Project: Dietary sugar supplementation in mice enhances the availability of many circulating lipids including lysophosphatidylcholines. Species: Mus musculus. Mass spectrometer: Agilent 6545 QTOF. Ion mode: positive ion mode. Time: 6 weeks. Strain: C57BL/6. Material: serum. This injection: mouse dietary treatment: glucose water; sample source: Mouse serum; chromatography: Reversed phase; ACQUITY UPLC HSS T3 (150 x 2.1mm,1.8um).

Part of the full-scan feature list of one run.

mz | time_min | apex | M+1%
1015.7 | 23.61 | 4.2e2 | -
940.8 | 23.61 | 3.6e2 | -
1000.8 | 23.62 | 8.9e2 | 82
965.8 | 23.62 | 4.5e2 | 84
1014.7 | 23.62 | 4.0e2 | -
954.8 | 23.63 | 7.4e2 | 52
912.8 | 23.63 | 6.2e2 | -
920.7 | 23.63 | 5.0e2 | -
440.4 | 23.63 | 3.3e2 | -
980.9 | 23.64 | 9.0e2 | 66
939.8 | 23.64 | 4.4e2 | -
989.8 | 23.64 | 3.8e2 | -
1036.9 | 23.64 | 3.8e2 | -
936.8 | 23.65 | 1.5e3 | 55
484.4 | 23.65 | 4.9e2 | -
962.8 | 23.65 | 5.4e2 | 83
827.7 | 23.66 | 1.0e3 | 50
796.7 | 23.66 | 8.9e2 | 58
686.6 | 23.66 | 7.5e2 | 63
869.7 | 23.66 | 7.0e2 | 52
948.8 | 23.67 | 7.1e2 | -
866.8 | 23.67 | 3.9e2 | -
526.4 | 23.67 | 3.5e2 | -
864.5 | 23.67 | 2.8e2 | -
1055.9 | 23.68 | 9.5e2 | 69
1157.0 | 23.68 | 9.1e2 | 77
890.8 | 23.68 | 5.0e2 | 69
908.9 | 23.68 | 4.7e2 | -
938.7 | 23.68 | 4.4e2 | -
1145.0 | 23.69 | 7.6e2 | -
889.8 | 23.69 | 4.5e2 | -
905.8 | 23.70 | 1.3e3 | -
549.5 | 23.70 | 1.1e3 | 39
947.7 | 23.70 | 6.6e2 | -
1046.9 | 23.70 | 8.7e2 | -
551.5 | 23.70 | 3.6e2 | -
604.5 | 23.71 | 5.3e2 | -
916.8 | 23.72 | 1.3e3 | 51
895.7 | 23.72 | 1.2e3 | 74
915.8 | 23.72 | 1.2e3 | -
